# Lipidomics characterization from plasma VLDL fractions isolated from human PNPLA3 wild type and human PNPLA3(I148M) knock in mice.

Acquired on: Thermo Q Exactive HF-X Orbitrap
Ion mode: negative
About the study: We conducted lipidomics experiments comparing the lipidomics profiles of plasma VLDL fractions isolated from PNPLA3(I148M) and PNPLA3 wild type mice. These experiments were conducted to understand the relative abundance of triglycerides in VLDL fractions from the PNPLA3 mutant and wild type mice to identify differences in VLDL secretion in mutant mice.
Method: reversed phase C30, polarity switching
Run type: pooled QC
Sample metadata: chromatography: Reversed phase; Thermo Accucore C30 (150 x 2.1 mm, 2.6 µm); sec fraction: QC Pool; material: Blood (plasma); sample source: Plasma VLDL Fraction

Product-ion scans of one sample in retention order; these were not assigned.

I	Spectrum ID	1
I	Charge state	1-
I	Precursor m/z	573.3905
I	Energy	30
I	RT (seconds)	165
288.293 ... 100,
224.069 ... 11,
513.369 ... 10,
210.200 ... 6,
242.080 ... 2,
210.189 ... 1

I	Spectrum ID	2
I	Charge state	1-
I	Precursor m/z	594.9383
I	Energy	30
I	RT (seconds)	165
349.226 ... 100,
193.087 ... 96,
230.030 ... 89,
147.847 ... 86,
169.950 ... 85,
125.136 ... 85,
82.080 ... 78

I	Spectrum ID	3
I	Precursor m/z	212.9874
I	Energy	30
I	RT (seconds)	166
128.009 ... 100,
168.989 ... 32,
112.984 ... 29,
118.923 ... 15,
180.906 ... 10,
176.949 ... 8,
177.904 ... 5

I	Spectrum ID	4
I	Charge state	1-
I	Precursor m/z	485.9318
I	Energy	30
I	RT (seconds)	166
289.296 ... 100,
61.987 ... 46,
288.293 ... 34,
196.038 ... 13,
50.941 ... 6,
133.843 ... 6,
54.029 ... 6

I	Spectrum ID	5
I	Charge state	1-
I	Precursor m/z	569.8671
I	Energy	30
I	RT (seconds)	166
61.987 ... 100,
438.097 ... 23,
506.279 ... 22,
253.864 ... 21,
357.822 ... 21,
516.400 ... 20,
192.997 ... 19

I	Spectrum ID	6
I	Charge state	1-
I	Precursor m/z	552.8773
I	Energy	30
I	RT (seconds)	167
210.122 ... 100,
210.134 ... 14,
288.291 ... 8,
57.074 ... 6,
136.820 ... 6,
218.112 ... 6,
97.015 ... 6,
104.120 ... 6

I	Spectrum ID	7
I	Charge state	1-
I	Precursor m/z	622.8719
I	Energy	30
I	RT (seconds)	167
214.454 ... 100,
302.591 ... 30,
302.608 ... 24,
75.648 ... 23,
69.406 ... 23,
82.518 ... 22,
95.845 ... 20,
227.755 ... 20,
60.222 ... 20,
110.588 ... 19

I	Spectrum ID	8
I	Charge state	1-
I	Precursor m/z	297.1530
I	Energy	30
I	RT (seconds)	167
297.153 ... 100,
232.924 ... 3,
249.305 ... 3,
245.139 ... 3,
272.130 ... 3,
239.117 ... 2,
54.899 ... 2,
73.067 ... 2

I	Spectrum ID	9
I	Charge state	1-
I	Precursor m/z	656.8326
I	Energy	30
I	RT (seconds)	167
128.009 ... 100,
115.920 ... 89,
578.665 ... 58,
158.975 ... 57,
567.799 ... 52,
76.105 ... 50,
82.981 ... 47,
383.311 ... 47,
291.959 ... 47,
366.151 ... 46

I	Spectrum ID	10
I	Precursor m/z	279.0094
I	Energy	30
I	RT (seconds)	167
128.009 ... 100,
232.924 ... 22,
212.963 ... 12,
130.084 ... 8,
74.945 ... 7

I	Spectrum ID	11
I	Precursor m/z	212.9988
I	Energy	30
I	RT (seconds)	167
128.009 ... 100,
168.989 ... 37,
112.985 ... 36,
118.923 ... 13,
180.906 ... 12,
68.995 ... 7,
176.949 ... 6,
122.095 ... 4,
79.906 ... 4

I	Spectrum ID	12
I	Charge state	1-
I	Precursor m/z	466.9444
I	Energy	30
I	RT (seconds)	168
371.817 ... 100,
121.896 ... 95,
258.253 ... 93,
335.202 ... 90,
73.013 ... 88,
57.890 ... 84,
60.926 ... 83

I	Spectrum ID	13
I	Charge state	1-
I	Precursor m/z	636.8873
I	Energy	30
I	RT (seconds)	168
115.920 ... 100,
369.750 ... 63,
453.442 ... 52,
164.961 ... 51,
316.895 ... 49,
279.054 ... 48,
293.059 ... 48,
66.048 ... 48,
199.138 ... 47,
400.966 ... 46

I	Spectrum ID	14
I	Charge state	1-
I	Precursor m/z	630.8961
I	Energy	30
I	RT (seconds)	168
115.920 ... 100,
100.933 ... 83,
158.975 ... 53,
455.063 ... 42,
416.700 ... 37,
487.049 ... 33,
276.115 ... 32,
444.214 ... 30,
479.677 ... 30,
89.870 ... 30

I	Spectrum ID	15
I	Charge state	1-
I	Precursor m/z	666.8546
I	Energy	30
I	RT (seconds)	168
115.920 ... 100,
158.975 ... 47,
100.933 ... 45,
162.017 ... 23,
105.966 ... 20,
162.858 ... 19,
515.790 ... 16,
289.904 ... 16,
448.537 ... 15,
75.966 ... 15

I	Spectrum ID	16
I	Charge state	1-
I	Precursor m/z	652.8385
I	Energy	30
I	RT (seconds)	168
210.215 ... 100,
210.227 ... 54,
115.920 ... 45,
100.932 ... 35,
158.974 ... 34,
210.234 ... 34,
453.519 ... 14,
490.907 ... 11,
231.957 ... 11,
283.046 ... 11

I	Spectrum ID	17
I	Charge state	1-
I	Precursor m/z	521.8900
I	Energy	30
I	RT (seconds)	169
61.987 ... 100,
496.075 ... 20,
334.355 ... 19,
162.006 ... 18,
484.017 ... 18,
210.874 ... 17,
98.989 ... 17,
78.018 ... 17,
181.935 ... 16

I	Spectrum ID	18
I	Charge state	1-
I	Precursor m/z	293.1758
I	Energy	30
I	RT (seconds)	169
221.154 ... 100,
236.105 ... 95,
213.851 ... 70,
293.179 ... 59,
220.147 ... 27,
193.159 ... 20,
274.881 ... 15,
172.033 ... 15

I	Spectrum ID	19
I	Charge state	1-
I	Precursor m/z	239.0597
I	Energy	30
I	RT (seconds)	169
223.028 ... 100,
210.753 ... 51,
210.766 ... 40,
195.138 ... 12,
144.018 ... 8,
80.980 ... 8,
91.021 ... 7,
106.948 ... 7,
154.063 ... 7,
62.961 ... 7

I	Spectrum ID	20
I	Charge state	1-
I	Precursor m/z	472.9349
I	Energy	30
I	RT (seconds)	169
268.331 ... 100,
173.201 ... 95,
345.911 ... 89,
232.134 ... 86,
162.014 ... 82,
439.299 ... 81,
200.861 ... 74

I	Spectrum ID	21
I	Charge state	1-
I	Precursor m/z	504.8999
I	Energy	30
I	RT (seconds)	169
472.819 ... 100,
72.019 ... 87,
110.844 ... 83,
84.057 ... 81,
80.052 ... 81,
77.112 ... 80,
56.969 ... 80,
61.977 ... 79,
174.171 ... 78

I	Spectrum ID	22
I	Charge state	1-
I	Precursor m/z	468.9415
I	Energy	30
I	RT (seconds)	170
210.365 ... 100,
210.352 ... 95,
302.607 ... 42,
210.374 ... 20,
64.236 ... 17,
178.945 ... 17,
128.202 ... 16,
85.947 ... 16,
56.135 ... 16,
299.436 ... 16

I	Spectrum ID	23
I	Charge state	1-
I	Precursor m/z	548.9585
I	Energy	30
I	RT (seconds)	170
214.447 ... 100,
302.597 ... 60,
425.068 ... 32,
133.801 ... 29,
249.078 ... 28,
192.885 ... 27,
240.597 ... 27,
131.624 ... 27,
56.585 ... 26,
237.416 ... 26

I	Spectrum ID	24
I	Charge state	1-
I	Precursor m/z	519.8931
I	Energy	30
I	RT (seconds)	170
212.032 ... 100,
61.987 ... 84,
212.020 ... 29,
165.104 ... 15,
321.141 ... 14,
169.826 ... 14,
199.139 ... 13

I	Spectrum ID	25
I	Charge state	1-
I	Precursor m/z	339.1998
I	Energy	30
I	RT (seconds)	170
339.199 ... 100,
94.040 ... 4,
173.981 ... 4,
142.073 ... 4

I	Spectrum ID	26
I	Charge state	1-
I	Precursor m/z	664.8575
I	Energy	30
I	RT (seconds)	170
115.920 ... 100,
100.933 ... 72,
158.975 ... 71,
662.027 ... 27,
387.265 ... 26,
495.655 ... 24,
457.073 ... 23,
101.952 ... 23,
92.122 ... 22,
245.805 ... 22

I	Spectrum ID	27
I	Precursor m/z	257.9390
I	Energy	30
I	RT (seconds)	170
257.939 ... 100,
128.009 ... 10,
144.983 ... 4,
256.230 ... 4,
165.830 ... 4

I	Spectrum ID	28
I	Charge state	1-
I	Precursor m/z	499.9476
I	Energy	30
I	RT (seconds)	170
212.185 ... 100,
61.987 ... 45,
410.877 ... 18,
305.327 ... 17,
326.289 ... 16,
369.150 ... 16,
222.258 ... 15,
173.799 ... 15,
52.038 ... 15,
196.026 ... 14

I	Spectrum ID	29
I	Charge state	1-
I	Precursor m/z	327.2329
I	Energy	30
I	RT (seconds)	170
116.927 ... 100,
62.063 ... 92,
93.913 ... 86,
73.090 ... 86,
190.951 ... 77

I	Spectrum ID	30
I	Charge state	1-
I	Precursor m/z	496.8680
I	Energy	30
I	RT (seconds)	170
460.518 ... 100,
421.958 ... 92,
191.227 ... 91,
297.960 ... 89,
242.104 ... 89,
79.066 ... 79

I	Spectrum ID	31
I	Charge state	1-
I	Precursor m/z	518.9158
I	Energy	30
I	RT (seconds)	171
162.056 ... 100,
406.416 ... 81,
374.655 ... 78,
280.950 ... 75,
100.083 ... 69,
75.953 ... 62,
74.976 ... 60

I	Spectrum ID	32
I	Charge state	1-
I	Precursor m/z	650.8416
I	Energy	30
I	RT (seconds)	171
210.186 ... 100,
115.920 ... 28,
210.173 ... 21,
100.933 ... 17,
158.974 ... 15,
580.124 ... 8,
604.816 ... 8,
603.864 ... 7,
240.152 ... 7,
113.048 ... 7

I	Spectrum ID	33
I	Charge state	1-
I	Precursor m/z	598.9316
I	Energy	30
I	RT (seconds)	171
176.929 ... 100,
577.430 ... 93,
120.926 ... 93,
115.920 ... 92,
195.054 ... 90,
58.994 ... 87,
194.182 ... 87,
255.215 ... 77,
57.922 ... 72

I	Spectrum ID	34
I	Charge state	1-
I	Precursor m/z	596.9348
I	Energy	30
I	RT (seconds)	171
115.920 ... 100,
485.581 ... 79,
60.065 ... 78,
260.308 ... 73,
181.869 ... 72,
296.840 ... 72,
421.990 ... 70,
426.017 ... 67,
50.934 ... 65,
66.062 ... 60

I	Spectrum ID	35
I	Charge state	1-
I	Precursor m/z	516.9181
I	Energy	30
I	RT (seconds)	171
491.749 ... 100,
165.859 ... 94,
353.432 ... 93,
96.059 ... 92,
381.094 ... 90,
467.316 ... 88,
114.926 ... 84,
111.882 ... 82

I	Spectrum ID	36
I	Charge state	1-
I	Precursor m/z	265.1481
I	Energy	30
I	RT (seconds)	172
265.148 ... 100,
213.932 ... 43,
96.959 ... 13,
150.113 ... 8,
58.056 ... 8

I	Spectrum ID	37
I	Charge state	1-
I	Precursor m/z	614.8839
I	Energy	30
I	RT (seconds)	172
210.239 ... 100,
100.933 ... 14,
115.920 ... 11,
162.058 ... 8,
200.199 ... 7,
81.888 ... 7,
86.975 ... 6

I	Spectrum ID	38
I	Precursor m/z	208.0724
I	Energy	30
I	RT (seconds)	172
166.061 ... 100,
183.161 ... 12,
156.484 ... 10,
56.843 ... 10,
50.792 ... 9,
199.078 ... 9,
92.555 ... 9,
88.499 ... 9,
63.486 ... 8,
57.453 ... 8

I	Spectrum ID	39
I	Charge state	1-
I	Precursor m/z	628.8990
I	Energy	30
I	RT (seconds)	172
210.099 ... 100,
210.118 ... 31,
210.081 ... 31,
158.975 ... 26,
115.920 ... 24,
231.276 ... 20,
361.116 ... 19,
191.128 ... 18,
492.153 ... 18,
378.142 ... 17

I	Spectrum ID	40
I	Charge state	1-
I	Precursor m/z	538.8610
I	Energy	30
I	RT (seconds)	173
210.630 ... 100,
210.620 ... 60,
210.402 ... 57,
210.381 ... 43,
210.642 ... 40,
302.606 ... 35,
352.542 ... 18,
210.439 ... 17,
186.980 ... 16,
106.194 ... 15

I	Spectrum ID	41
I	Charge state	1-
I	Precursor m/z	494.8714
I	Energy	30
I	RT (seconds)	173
301.289 ... 100,
207.250 ... 88,
177.212 ... 86,
54.044 ... 77

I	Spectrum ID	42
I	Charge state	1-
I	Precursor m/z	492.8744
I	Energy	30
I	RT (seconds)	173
371.259 ... 100,
232.766 ... 97,
133.900 ... 96,
162.083 ... 92,
141.106 ... 92,
73.928 ... 90,
139.102 ... 89,
93.986 ... 85,
92.124 ... 83,
237.255 ... 79

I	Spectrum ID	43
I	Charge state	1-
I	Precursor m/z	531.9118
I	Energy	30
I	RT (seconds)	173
61.987 ... 100,
469.930 ... 45,
365.995 ... 41,
104.908 ... 40,
494.991 ... 40,
136.949 ... 40,
296.883 ... 39,
330.975 ... 39,
147.131 ... 36,
94.016 ... 34

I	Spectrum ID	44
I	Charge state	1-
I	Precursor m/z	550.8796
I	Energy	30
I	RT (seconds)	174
440.763 ... 100,
197.064 ... 93,
399.050 ... 79,
57.040 ... 77,
105.142 ... 73,
175.913 ... 72,
75.064 ... 71,
72.028 ... 71,
78.874 ... 66

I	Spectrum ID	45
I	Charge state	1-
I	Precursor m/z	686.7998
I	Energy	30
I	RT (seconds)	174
115.920 ... 100,
100.933 ... 59,
683.085 ... 50,
207.823 ... 50,
83.009 ... 44,
635.490 ... 42,
389.450 ... 42,
483.816 ... 42,
82.035 ... 40,
301.116 ... 38

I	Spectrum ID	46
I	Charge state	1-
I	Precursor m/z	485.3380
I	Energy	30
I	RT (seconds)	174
288.292 ... 100,
196.037 ... 10,
485.337 ... 3,
214.048 ... 2,
78.958 ... 2,
61.987 ... 2,
140.011 ... 1,
320.398 ... 1

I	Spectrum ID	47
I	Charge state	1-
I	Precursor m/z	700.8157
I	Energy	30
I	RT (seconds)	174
100.933 ... 100,
115.920 ... 92,
158.975 ... 60,
502.541 ... 43,
162.082 ... 37,
344.909 ... 37,
320.784 ... 36,
54.924 ... 34,
666.841 ... 34,
179.061 ... 33

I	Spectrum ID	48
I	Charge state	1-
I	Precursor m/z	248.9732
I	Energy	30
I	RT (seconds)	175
248.973 ... 100,
210.175 ... 3,
210.164 ... 2,
112.985 ... 1

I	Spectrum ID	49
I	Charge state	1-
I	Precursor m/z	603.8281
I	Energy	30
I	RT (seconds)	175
61.987 ... 100,
276.165 ... 71,
177.917 ... 63,
119.008 ... 63

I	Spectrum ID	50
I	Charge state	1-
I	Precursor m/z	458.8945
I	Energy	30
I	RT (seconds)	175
50.940 ... 100,
210.836 ... 99,
372.190 ... 89,
260.109 ... 85,
68.882 ... 84,
177.193 ... 80,
61.948 ... 76

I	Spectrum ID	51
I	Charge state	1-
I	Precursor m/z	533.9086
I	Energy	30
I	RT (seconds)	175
61.987 ... 100,
259.726 ... 27,
227.221 ... 23,
102.126 ... 22,
132.128 ... 22,
98.915 ... 20,
474.998 ... 20,
448.251 ... 20,
50.978 ... 19

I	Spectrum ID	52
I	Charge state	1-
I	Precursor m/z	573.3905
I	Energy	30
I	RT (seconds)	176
288.292 ... 100,
513.369 ... 10,
224.069 ... 9,
419.173 ... 3,
184.019 ... 3,
320.653 ... 3,
71.000 ... 3,
327.340 ... 3,
108.937 ... 3,
329.847 ... 3

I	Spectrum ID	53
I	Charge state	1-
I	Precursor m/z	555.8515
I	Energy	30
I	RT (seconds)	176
61.987 ... 100,
325.225 ... 19,
98.099 ... 18,
65.080 ... 16,
188.072 ... 15,
89.866 ... 15,
82.967 ... 13,
135.832 ... 13

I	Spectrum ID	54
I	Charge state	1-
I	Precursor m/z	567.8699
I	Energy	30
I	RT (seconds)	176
61.987 ... 100,
282.253 ... 59,
155.005 ... 47,
428.486 ... 44,
88.055 ... 44,
323.887 ... 41,
258.316 ... 40

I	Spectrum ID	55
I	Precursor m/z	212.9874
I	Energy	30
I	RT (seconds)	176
128.009 ... 100,
168.989 ... 42,
112.985 ... 35,
118.923 ... 16,
68.995 ... 8,
166.993 ... 7,
180.906 ... 6,
176.949 ... 5,
204.921 ... 4,
70.071 ... 4

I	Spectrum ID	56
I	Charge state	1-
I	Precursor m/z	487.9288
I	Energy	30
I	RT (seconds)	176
61.987 ... 100,
305.303 ... 36,
443.789 ... 34,
301.158 ... 31,
162.053 ... 29,
152.898 ... 28,
120.076 ... 26,
246.111 ... 26,
271.103 ... 25,
245.066 ... 24

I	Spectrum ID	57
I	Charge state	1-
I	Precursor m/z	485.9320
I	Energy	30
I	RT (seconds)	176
289.296 ... 100,
61.987 ... 48,
288.293 ... 45,
196.037 ... 14,
130.026 ... 8,
252.043 ... 8,
440.454 ... 7,
55.944 ... 7

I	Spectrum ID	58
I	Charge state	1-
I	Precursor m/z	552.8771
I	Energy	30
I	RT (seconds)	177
210.131 ... 100,
210.118 ... 34,
543.090 ... 10,
115.920 ... 10,
426.804 ... 9,
141.853 ... 9,
116.841 ... 9,
185.912 ... 8,
52.014 ... 8,
59.047 ... 7

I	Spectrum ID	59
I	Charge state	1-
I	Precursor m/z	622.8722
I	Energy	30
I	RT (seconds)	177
136.968 ... 100,
350.254 ... 99,
523.394 ... 95,
76.100 ... 87

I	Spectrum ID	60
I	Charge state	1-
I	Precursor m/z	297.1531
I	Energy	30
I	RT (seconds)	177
297.153 ... 100,
253.254 ... 2,
116.040 ... 2,
73.084 ... 2

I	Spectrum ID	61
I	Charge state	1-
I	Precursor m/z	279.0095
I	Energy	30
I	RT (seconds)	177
128.009 ... 100,
232.924 ... 11,
84.864 ... 6,
50.956 ... 6,
250.729 ... 6,
112.039 ... 6,
136.964 ... 6,
58.898 ... 5

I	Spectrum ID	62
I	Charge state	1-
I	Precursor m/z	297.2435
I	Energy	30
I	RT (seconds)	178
297.243 ... 100,
67.017 ... 13,
56.980 ... 13,
209.223 ... 12

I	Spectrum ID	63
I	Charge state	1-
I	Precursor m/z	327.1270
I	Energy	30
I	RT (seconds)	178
116.927 ... 100,
327.127 ... 77,
283.244 ... 48,
180.870 ... 35,
297.872 ... 32,
114.902 ... 31,
193.816 ... 30,
142.938 ... 29,
62.016 ... 29

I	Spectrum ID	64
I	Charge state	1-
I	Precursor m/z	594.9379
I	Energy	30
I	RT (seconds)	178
529.629 ... 100,
412.433 ... 92,
196.249 ... 88,
88.119 ... 85

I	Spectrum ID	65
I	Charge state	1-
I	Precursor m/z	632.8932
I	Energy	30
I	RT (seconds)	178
210.112 ... 100,
115.920 ... 20,
100.933 ... 11,
158.974 ... 8,
493.369 ... 8,
431.161 ... 8,
382.161 ... 7,
57.953 ... 6,
359.890 ... 6,
130.097 ... 6

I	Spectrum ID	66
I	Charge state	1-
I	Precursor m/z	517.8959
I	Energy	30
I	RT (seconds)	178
61.987 ... 100,
435.140 ... 46,
307.996 ... 44,
65.917 ... 39,
288.349 ... 39,
74.080 ... 38,
347.397 ... 36,
123.984 ... 35,
343.974 ... 35

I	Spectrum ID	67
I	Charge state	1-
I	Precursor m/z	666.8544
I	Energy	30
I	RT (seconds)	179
210.241 ... 100,
210.229 ... 92,
115.920 ... 80,
158.974 ... 58,
100.933 ... 49,
297.096 ... 14,
604.668 ... 13,
370.277 ... 13,
285.801 ... 12

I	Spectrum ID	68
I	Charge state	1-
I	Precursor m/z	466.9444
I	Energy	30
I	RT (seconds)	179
160.143 ... 100,
271.827 ... 96,
65.985 ... 95,
133.913 ... 93,
83.014 ... 89,
212.193 ... 87,
171.843 ... 84,
212.837 ... 84,
229.253 ... 83

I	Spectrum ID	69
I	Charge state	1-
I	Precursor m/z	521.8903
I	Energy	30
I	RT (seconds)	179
61.987 ... 100,
150.070 ... 14,
152.094 ... 13,
185.917 ... 13,
363.948 ... 12,
418.250 ... 12,
184.055 ... 12,
57.006 ... 12,
57.008 ... 11

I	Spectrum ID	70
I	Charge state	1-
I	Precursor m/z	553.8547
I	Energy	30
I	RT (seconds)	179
61.987 ... 100,
446.739 ... 36,
370.197 ... 35,
448.052 ... 34,
118.100 ... 32,
363.349 ... 32,
449.909 ... 31,
86.082 ... 31,
236.888 ... 28

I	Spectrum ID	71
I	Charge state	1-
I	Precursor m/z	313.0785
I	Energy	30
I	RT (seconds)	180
91.021 ... 100,
131.977 ... 21,
93.094 ... 20,
296.003 ... 19,
128.009 ... 17,
55.020 ... 16,
50.945 ... 16

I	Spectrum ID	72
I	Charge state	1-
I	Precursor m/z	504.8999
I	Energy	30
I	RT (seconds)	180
65.063 ... 100,
256.783 ... 84,
432.672 ... 81,
367.769 ... 81,
192.000 ... 78,
419.054 ... 78,
214.842 ... 77,
129.927 ... 76,
135.161 ... 74,
137.122 ... 74

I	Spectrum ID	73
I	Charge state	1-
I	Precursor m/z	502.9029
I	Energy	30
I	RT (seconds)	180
183.218 ... 100,
271.911 ... 99,
80.114 ... 92,
88.015 ... 86,
99.977 ... 80

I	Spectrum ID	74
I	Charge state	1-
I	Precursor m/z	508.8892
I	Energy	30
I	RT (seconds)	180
210.243 ... 100,
219.783 ... 7,
110.101 ... 7,
445.823 ... 7,
381.020 ... 7,
414.818 ... 6,
362.380 ... 6,
177.814 ... 6,
311.963 ... 6,
73.904 ... 6

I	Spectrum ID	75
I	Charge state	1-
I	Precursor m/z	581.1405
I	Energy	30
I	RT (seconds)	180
210.762 ... 100,
519.736 ... 10,
571.541 ... 10,
58.929 ... 10,
438.861 ... 9,
109.864 ... 9,
59.052 ... 8

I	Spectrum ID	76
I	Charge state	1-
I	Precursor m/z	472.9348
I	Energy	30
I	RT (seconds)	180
387.726 ... 100,
426.035 ... 94,
274.031 ... 87,
162.008 ... 85,
55.950 ... 81

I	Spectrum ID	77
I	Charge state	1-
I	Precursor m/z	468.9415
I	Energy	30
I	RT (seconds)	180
212.037 ... 100,
212.024 ... 83,
464.970 ... 32,
71.934 ... 24,
51.975 ... 24,
144.856 ... 22,
61.073 ... 21,
315.025 ... 21,
115.127 ... 20,
66.996 ... 20

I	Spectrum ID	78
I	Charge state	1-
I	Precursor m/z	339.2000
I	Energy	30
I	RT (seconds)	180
339.200 ... 100,
163.112 ... 6,
324.851 ... 5,
53.905 ... 4,
83.939 ... 4,
51.916 ... 3

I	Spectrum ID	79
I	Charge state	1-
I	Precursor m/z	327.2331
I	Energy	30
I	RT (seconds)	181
116.928 ... 100,
59.013 ... 30,
99.925 ... 29,
138.922 ... 23,
150.968 ... 22,
78.050 ... 21,
162.099 ... 20,
83.007 ... 19,
125.045 ... 19,
95.855 ... 19

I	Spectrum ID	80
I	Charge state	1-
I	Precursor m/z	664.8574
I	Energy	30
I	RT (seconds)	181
100.932 ... 100,
115.920 ... 87,
158.975 ... 76,
239.138 ... 31,
268.960 ... 30,
338.149 ... 30,
387.269 ... 29,
126.940 ... 28,
258.247 ... 27,
64.998 ... 27

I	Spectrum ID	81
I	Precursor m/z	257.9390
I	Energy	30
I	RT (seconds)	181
257.939 ... 100,
128.009 ... 6,
238.267 ... 4,
247.053 ... 4,
244.937 ... 4,
94.122 ... 4,
76.090 ... 3

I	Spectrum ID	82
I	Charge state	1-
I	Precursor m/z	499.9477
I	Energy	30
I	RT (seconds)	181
61.987 ... 100,
452.100 ... 39,
322.319 ... 37,
177.088 ... 37,
134.076 ... 36,
175.206 ... 36,
60.086 ... 31,
167.102 ... 31,
174.103 ... 29

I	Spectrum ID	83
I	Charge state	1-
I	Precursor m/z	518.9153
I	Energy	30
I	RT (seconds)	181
297.071 ... 100,
430.928 ... 99,
111.022 ... 91,
153.183 ... 78,
145.969 ... 78

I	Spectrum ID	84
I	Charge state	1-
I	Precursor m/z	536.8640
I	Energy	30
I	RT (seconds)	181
253.863 ... 100,
500.456 ... 99,
80.058 ... 97,
235.834 ... 96,
332.226 ... 92,
77.060 ... 90,
231.901 ... 87,
251.882 ... 86,
98.906 ... 86,
84.009 ... 86

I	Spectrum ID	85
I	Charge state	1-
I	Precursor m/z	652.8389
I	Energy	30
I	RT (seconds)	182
115.920 ... 100,
158.975 ... 51,
100.933 ... 43,
598.162 ... 25,
535.738 ... 23,
461.509 ... 23,
211.047 ... 21,
217.882 ... 20,
96.901 ... 18,
180.902 ... 18

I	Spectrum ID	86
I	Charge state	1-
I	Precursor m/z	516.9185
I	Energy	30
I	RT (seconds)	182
210.187 ... 100,
210.167 ... 16,
165.053 ... 8,
158.160 ... 7

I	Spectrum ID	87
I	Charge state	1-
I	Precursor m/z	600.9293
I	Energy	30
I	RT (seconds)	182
158.975 ... 100,
198.996 ... 79,
110.033 ... 75,
504.551 ... 75,
410.471 ... 69,
523.171 ... 69,
115.920 ... 68,
119.059 ... 65,
115.071 ... 64,
82.934 ... 54

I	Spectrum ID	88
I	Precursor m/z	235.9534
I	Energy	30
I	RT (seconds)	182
61.987 ... 100,
213.259 ... 47,
162.124 ... 14,
115.921 ... 9,
103.919 ... 9,
58.031 ... 7

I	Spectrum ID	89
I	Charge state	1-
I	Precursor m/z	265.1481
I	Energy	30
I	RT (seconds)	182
265.148 ... 100,
96.959 ... 12,
236.150 ... 9,
120.088 ... 8

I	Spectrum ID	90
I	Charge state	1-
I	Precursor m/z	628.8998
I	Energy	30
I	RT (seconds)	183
210.245 ... 100,
115.920 ... 10,
439.957 ... 8,
365.258 ... 7,
347.031 ... 7,
145.116 ... 7,
247.994 ... 7,
395.188 ... 7,
185.989 ... 6,
275.700 ... 6

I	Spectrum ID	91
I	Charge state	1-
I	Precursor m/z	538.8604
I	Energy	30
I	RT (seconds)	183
185.081 ... 100,
348.353 ... 99,
522.918 ... 84,
387.181 ... 84,
319.011 ... 84,
272.720 ... 79,
269.194 ... 78,
101.064 ... 77,
103.137 ... 77,
266.967 ... 76

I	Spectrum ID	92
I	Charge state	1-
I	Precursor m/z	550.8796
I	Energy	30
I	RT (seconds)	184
499.509 ... 100,
244.192 ... 96,
245.722 ... 86,
199.151 ... 81,
54.059 ... 80,
62.005 ... 75

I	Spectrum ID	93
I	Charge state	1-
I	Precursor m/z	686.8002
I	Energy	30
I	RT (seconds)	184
115.920 ... 100,
402.294 ... 90,
600.915 ... 84,
455.432 ... 84,
162.123 ... 82,
211.837 ... 79,
286.234 ... 79,
427.491 ... 78,
589.774 ... 74,
100.932 ... 74

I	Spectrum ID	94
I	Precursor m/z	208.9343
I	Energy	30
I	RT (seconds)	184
112.985 ... 100,
171.395 ... 47,
63.812 ... 46,
121.029 ... 46,
108.430 ... 43,
69.450 ... 42,
87.985 ... 41,
196.651 ... 40,
50.134 ... 40,
72.513 ... 40

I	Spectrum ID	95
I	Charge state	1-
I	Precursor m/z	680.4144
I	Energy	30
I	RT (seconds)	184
171.102 ... 100,
241.217 ... 31,
460.538 ... 21,
50.895 ... 17,
522.844 ... 17,
492.775 ... 17,
170.127 ... 17,
184.932 ... 17,
74.017 ... 16,
162.120 ... 16

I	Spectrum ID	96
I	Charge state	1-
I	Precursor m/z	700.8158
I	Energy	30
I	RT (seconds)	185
115.920 ... 100,
100.932 ... 90,
370.924 ... 47,
689.849 ... 46,
158.975 ... 46,
141.957 ... 37,
75.085 ... 36,
383.458 ... 36,
351.861 ... 33

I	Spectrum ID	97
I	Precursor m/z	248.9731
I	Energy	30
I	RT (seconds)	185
248.973 ... 100,
248.943 ... 1,
248.900 ... 1,
249.003 ... 1

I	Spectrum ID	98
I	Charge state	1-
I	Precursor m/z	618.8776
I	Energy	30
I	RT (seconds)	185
210.173 ... 100,
210.163 ... 17,
115.920 ... 16,
100.932 ... 11,
158.975 ... 9,
569.792 ... 7,
61.987 ... 7,
285.962 ... 6,
152.014 ... 6,
215.980 ... 6

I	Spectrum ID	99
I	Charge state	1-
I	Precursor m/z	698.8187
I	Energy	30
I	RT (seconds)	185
115.919 ... 100,
100.932 ... 80,
490.925 ... 67,
675.991 ... 66,
162.119 ... 64,
511.485 ... 64,
288.239 ... 55,
79.883 ... 55,
177.169 ... 54,
65.029 ... 44

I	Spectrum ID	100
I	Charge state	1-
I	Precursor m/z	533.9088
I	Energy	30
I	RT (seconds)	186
61.987 ... 100,
456.149 ... 18,
296.112 ... 18,
518.192 ... 17,
199.255 ... 16,
147.983 ... 16,
96.885 ... 16,
511.001 ... 16,
124.004 ... 16,
202.928 ... 15
